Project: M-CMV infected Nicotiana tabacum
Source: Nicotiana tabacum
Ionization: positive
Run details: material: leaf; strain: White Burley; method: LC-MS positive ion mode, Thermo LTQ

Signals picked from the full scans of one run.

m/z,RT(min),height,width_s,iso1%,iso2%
289.2,4.59,2.8e4,2,-,-
312.3,4.59,2.4e4,2,-,-
331.3,4.59,1.1e4,2,-,-
105.3,4.59,5.8e4,3,-,-
303.5,4.59,2.8e4,3,-,-
311.3,4.59,1.7e4,5,-,-
241.2,4.59,1.7e4,4,-,-
288.1,4.60,5.0e4,2,-,-
293.3,4.60,4.3e4,2,-,-
805.3,4.61,5.7e4,2,48,16
255.3,4.61,3.4e4,3,-,-
450.4,4.61,1.7e4,2,-,-
827.5,4.61,1.7e4,2,-,-
372.0,4.61,4.2e4,3,-,-
453.7,4.61,1.1e4,1,-,-
510.3,4.61,1.1e4,3,-,-
370.9,4.62,6.5e4,2,-,-
268.0,4.62,5.4e4,2,-,-
438.3,4.62,5.3e4,1,-,-
342.5,4.62,2.8e4,2,-,-
341.2,4.62,2.1e4,2,-,-
240.2,4.62,2.0e4,4,-,-
340.1,4.62,2.0e4,2,-,-
299.1,4.62,1.7e4,2,-,-
416.6,4.62,1.6e4,2,-,-
343.5,4.62,1.3e4,2,-,-
248.2,4.62,1.3e4,3,-,-
321.1,4.62,1.3e4,2,-,-
953.9,4.62,1.2e4,3,-,-
665.6,4.62,1.1e4,6,-,-
207.2,4.63,5.2e4,2,-,-
230.2,4.63,3.9e4,3,-,-
871.4,4.63,2.8e4,2,-,-
254.2,4.63,2.6e4,4,-,-
504.2,4.63,2.0e4,5,-,-
216.2,4.63,5.6e4,2,-,-
370.4,4.63,4.7e4,2,-,-
503.8,4.63,4.7e4,4,31,-
462.6,4.63,2.1e4,3,-,-
282.1,4.63,2.1e4,3,-,-
386.1,4.63,2.1e4,2,-,-
518.2,4.63,1.2e4,3,-,-
463.6,4.63,1.1e4,3,-,-
880.2,4.63,1.1e4,9,-,-
473.4,4.64,6.4e4,2,29,-
391.2,4.64,5.4e4,3,31,-
818.9,4.64,3.3e4,3,-,-
371.2,4.64,2.9e4,2,-,-
373.3,4.64,2.1e4,5,-,-
80.2,4.64,1.4e4,10,-,-
344.2,4.64,1.3e4,8,-,-
388.2,4.65,5.6e4,2,-,-
395.4,4.65,2.9e4,3,-,-
393.3,4.65,1.8e4,2,-,-
327.4,4.65,1.5e4,3,-,-
374.2,4.65,1.4e4,3,-,-
376.2,4.65,1.4e4,3,-,-
375.3,4.65,1.3e4,2,-,-
326.2,4.65,1.3e4,4,-,-
465.4,4.65,1.2e4,2,-,-
261.2,4.65,5.0e4,2,20,-
219.1,4.65,2.3e4,2,-,-
320.2,4.65,1.8e4,2,-,-
536.3,4.65,1.8e4,5,47,-
790.2,4.65,1.2e4,2,-,-
257.1,4.66,3.3e4,3,-,-
194.1,4.66,2.9e4,10,-,-
447.4,4.66,1.2e4,4,-,-
905.2,4.66,1.2e4,2,-,-
788.7,4.66,1.1e4,2,-,-
431.3,4.67,3.3e4,2,-,-
335.3,4.67,2.6e4,2,-,-
284.3,4.67,2.2e4,3,-,-
329.2,4.67,2.1e4,3,-,-
285.2,4.67,1.7e4,3,-,-
401.7,4.67,1.2e4,3,-,-
312.3,4.67,1.2e4,4,-,-
647.3,4.67,1.1e4,1,-,-
426.2,4.68,6.7e4,2,21,18
313.3,4.68,4.8e4,3,-,-
881.2,4.68,2.3e4,3,-,-
300.2,4.68,2.2e4,3,-,-
298.2,4.68,1.6e4,4,-,-
868.0,4.68,1.3e4,2,-,-
476.2,4.68,1.2e4,3,-,-
322.3,4.68,1.8e4,5,-,-
911.4,4.68,1.7e4,3,-,-
358.3,4.68,1.7e4,4,-,-
904.5,4.68,1.7e4,5,-,-
677.3,4.68,1.1e4,3,61,-
466.2,4.69,6.5e4,2,29,13
471.4,4.69,3.7e4,2,27,-
246.1,4.69,2.3e4,3,-,-
794.4,4.69,1.7e4,5,-,-
178.1,4.69,1.4e4,12,-,-
260.1,4.69,1.2e4,5,-,-
363.4,4.70,3.7e4,2,-,-
174.1,4.70,2.6e4,4,-,-
441.3,4.70,1.7e4,4,-,-
522.9,4.70,1.6e4,8,-,-
